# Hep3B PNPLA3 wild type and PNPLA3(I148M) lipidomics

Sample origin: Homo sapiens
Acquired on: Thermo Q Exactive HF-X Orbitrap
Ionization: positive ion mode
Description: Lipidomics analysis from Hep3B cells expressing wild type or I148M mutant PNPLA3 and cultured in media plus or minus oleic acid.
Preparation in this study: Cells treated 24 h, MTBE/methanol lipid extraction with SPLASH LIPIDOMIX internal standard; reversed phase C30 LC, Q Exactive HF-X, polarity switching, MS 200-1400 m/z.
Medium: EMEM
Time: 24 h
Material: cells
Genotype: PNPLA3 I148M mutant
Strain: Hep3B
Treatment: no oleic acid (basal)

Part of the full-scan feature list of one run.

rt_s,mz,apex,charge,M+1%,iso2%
817,764.3550,5.3e5,-,-,-
818,1544.1617,1.8e6,1,74,-
818,812.5629,9.5e5,1,48,-
818,1586.2083,7.7e5,1,69,-
818,1428.1061,6.6e5,-,-,-
818,1401.0876,5.8e5,1,95,54
818,1506.1436,5.7e5,1,115,-
818,1154.7524,5.5e5,-,-,-
818,1528.1297,5.1e5,1,129,-
819,745.5930,4.8e6,-,-,-
819,591.5344,3.2e6,1,48,-
819,214.4516,9.3e5,-,-,-
819,1582.1775,8.8e5,1,98,66
819,1534.1760,6.2e5,1,79,-
819,851.5754,6.1e5,-,-,-
819,774.4936,5.5e5,-,-,-
820,774.6671,1.1e6,-,-,-
820,1570.1757,9.6e5,1,66,-
820,766.5717,7.1e5,1,69,-
820,932.5568,6.0e5,-,-,-
821,728.5589,3.5e6,1,55,10
821,686.5731,2.7e6,1,49,-
821,691.5265,1.4e6,1,59,-
821,819.6417,5.3e5,-,-,-
822,850.5723,1.3e6,-,-,-
822,775.6865,6.3e5,-,-,-
822,669.5452,5.6e5,-,-,-
822,708.5047,5.5e5,-,-,-
822,208.0393,5.3e5,-,-,-
823,856.6534,7.3e5,1,63,-
823,766.5373,5.0e5,-,-,-
824,860.6137,3.2e6,1,50,-
824,830.5906,6.6e5,1,66,-
824,864.5707,6.1e5,-,-,-
825,712.5866,8.6e5,1,58,-
826,818.6400,9.6e5,-,-,-
826,774.5496,9.3e5,-,-,-
826,771.6376,8.9e5,-,-,-
827,774.5354,1.8e6,1,52,-
827,384.3258,6.1e5,-,-,-
827,760.6674,5.4e5,-,-,-
829,794.6056,6.0e6,1,51,-
829,772.6422,5.7e5,-,-,-
829,970.7180,5.0e5,1,65,-
830,550.5559,2.6e6,1,34,-
830,641.5491,7.1e5,1,50,-
831,1106.7560,3.2e6,1,64,23
831,842.5906,2.4e6,1,57,-
831,779.5784,1.5e6,-,-,-
831,571.4608,8.2e5,-,-,-
831,1123.7816,7.9e5,1,51,-
831,1128.7367,6.6e5,1,76,-
831,723.5107,5.8e5,-,-,-
831,572.5373,5.4e5,-,-,-
832,610.5860,1.8e6,1,43,-
832,313.2735,1.7e6,-,-,-
832,1220.3451,5.4e5,1,119,-
833,820.6217,2.6e6,1,61,-
833,1181.0395,2.0e6,1,79,36
833,1207.9972,1.6e6,1,95,44
833,575.5031,1.3e6,1,44,-
833,604.5061,1.0e6,1,29,-
833,313.3211,9.0e5,-,-,-
833,1207.0562,7.0e5,1,58,-
833,530.5296,5.7e5,-,-,-
834,610.5406,6.9e6,1,46,-
834,824.6152,5.1e6,1,57,-
834,631.4697,4.6e6,1,38,11
834,337.2735,2.4e6,1,24,-
834,868.6063,2.3e6,1,44,20
834,778.5749,2.2e6,-,-,-
834,600.4680,1.3e6,-,-,-
834,1234.0185,1.3e6,1,102,45
834,339.2893,1.2e6,-,-,-
834,713.6556,6.9e5,-,-,-
834,641.5114,6.6e6,1,45,10
834,636.5560,5.5e6,1,40,11
835,657.4856,2.6e6,1,30,12
835,601.5192,7.9e5,1,46,-
836,826.6310,3.6e6,-,-,-
837,720.5895,5.4e6,1,49,12
837,672.5564,5.1e5,-,-,-
838,1027.9127,1.3e6,1,75,-
839,707.6054,1.7e6,-,-,-
839,704.6309,7.0e5,1,29,-
839,759.6732,6.0e5,-,-,-
839,739.5730,5.8e5,-,-,-
840,745.6554,4.0e6,1,40,-
840,723.6017,3.7e6,1,44,12
840,274.2739,2.2e6,-,-,-
840,729.6610,2.1e6,1,38,12
840,1011.9061,1.0e6,1,77,-
840,271.1515,7.8e5,-,-,-
840,352.2455,7.3e5,-,-,-
841,1005.8565,1.4e6,-,-,-
841,684.6114,1.0e6,-,-,-
841,725.6874,6.7e5,1,45,-
842,708.6090,7.6e5,-,-,-
842,290.2688,5.1e5,-,-,-
843,692.5282,1.1e6,-,-,-
843,769.5906,6.9e5,-,-,-
843,700.6068,6.5e5,-,-,-
844,655.5660,1.9e6,1,43,-
844,686.5740,1.7e6,-,-,-
844,641.5974,1.2e6,1,47,-
844,707.4960,9.6e5,1,62,-
844,658.6246,8.4e5,1,49,-
844,754.5740,5.7e5,1,39,-
845,818.5663,3.0e6,1,46,-
845,683.6570,7.7e5,-,-,-
845,369.3513,5.2e5,-,-,-
847,846.6000,2.5e6,1,48,-
847,827.6342,1.7e6,-,-,-
847,691.5271,1.7e6,-,-,-
847,712.5872,1.4e6,1,50,14
847,584.4731,1.3e6,-,-,-
847,717.5422,1.3e6,-,-,-
847,768.5884,1.2e6,-,-,-
847,687.5760,1.0e6,1,25,-
847,732.5895,8.2e5,-,-,-
847,1566.1467,7.7e5,1,97,40
847,814.5293,7.1e5,1,64,-
847,633.5809,5.0e5,-,-,-
848,792.5507,4.2e6,1,51,-
848,629.5502,3.5e6,1,46,-
848,772.6207,1.9e6,1,51,-
848,1353.8613,1.5e6,1,80,41
848,889.6508,8.3e5,-,-,-
848,1370.8880,8.2e5,1,60,31
848,866.2009,7.4e5,1,76,80
848,1540.1319,6.5e5,1,139,73
848,527.4346,6.3e5,-,-,-
848,910.6352,5.3e5,1,67,-
849,1120.7709,1.2e6,1,69,30
852,614.5479,2.5e6,1,42,-
852,681.4847,1.6e6,1,39,-
852,636.6032,5.0e5,-,-,-
853,665.5116,3.1e6,1,50,-
853,660.5561,2.9e6,1,48,-
853,574.5555,2.3e6,1,44,-
853,592.5661,2.3e6,1,58,-
853,848.6138,1.2e6,1,52,-
853,719.6496,6.2e5,-,-,-
853,1152.7980,5.1e5,1,61,-
854,888.6463,1.3e6,-,-,-
854,828.6381,5.8e5,-,-,-
854,341.3049,5.1e5,-,-,-
855,626.5135,3.9e6,1,34,-
855,890.6631,2.8e6,1,60,18
855,346.3330,2.4e6,1,29,-
855,657.4857,1.9e6,1,31,-
855,619.5291,1.0e6,1,44,-
855,1229.0623,9.8e5,1,93,45
855,577.4804,8.9e5,-,-,-
855,717.6132,6.2e5,-,-,-
856,605.5841,6.5e6,1,37,12
856,641.5113,5.5e6,1,40,14
856,796.6210,5.1e6,1,46,-
856,636.5559,4.3e6,1,47,14
856,1198.0899,3.4e6,1,76,32
856,667.5273,2.5e6,1,48,-
856,570.5471,2.5e6,1,35,-
856,299.2579,2.4e6,1,21,-
856,807.6356,1.6e6,1,61,-
856,687.6314,1.4e6,-,-,-
856,1165.0308,1.0e6,1,65,-
856,313.2736,9.7e5,-,-,-
856,609.5336,9.1e5,-,-,-
856,1255.0742,7.4e5,-,-,-
856,1323.8509,6.2e5,-,-,-
856,419.3154,5.7e5,-,-,-
856,604.5776,5.5e5,-,-,-
857,820.5843,6.5e6,1,47,-
857,862.6314,3.8e6,1,55,-
857,844.5811,1.8e6,1,67,-
857,681.5810,1.4e6,1,44,-
857,1372.1341,7.6e5,-,-,-
857,867.6562,7.1e5,-,-,-
857,781.6196,4.0e6,1,57,19
857,662.5715,3.6e6,1,51,12
857,1398.1486,1.6e6,1,80,37
857,683.5002,1.1e6,-,-,-
857,603.4955,1.1e6,1,43,-
857,778.6154,9.6e5,-,-,-
857,363.2892,9.4e5,-,-,-
857,645.5452,6.7e5,-,-,-
858,756.6350,2.3e6,1,51,-
858,938.6763,1.1e6,1,56,-
858,1610.2084,1.1e6,1,75,-
858,738.6235,6.4e5,1,57,-
858,1191.0466,6.3e5,1,82,-
859,800.5551,1.5e6,-,-,-
859,886.6276,1.3e6,1,54,-
859,579.5345,1.2e6,1,28,-
859,742.5360,6.5e5,-,-,-
859,853.6495,5.5e5,-,-,-
860,631.5656,2.7e6,1,50,-
860,834.6538,2.0e6,-,-,-
860,598.5404,1.3e6,1,42,-
860,1391.1030,9.3e5,-,-,-
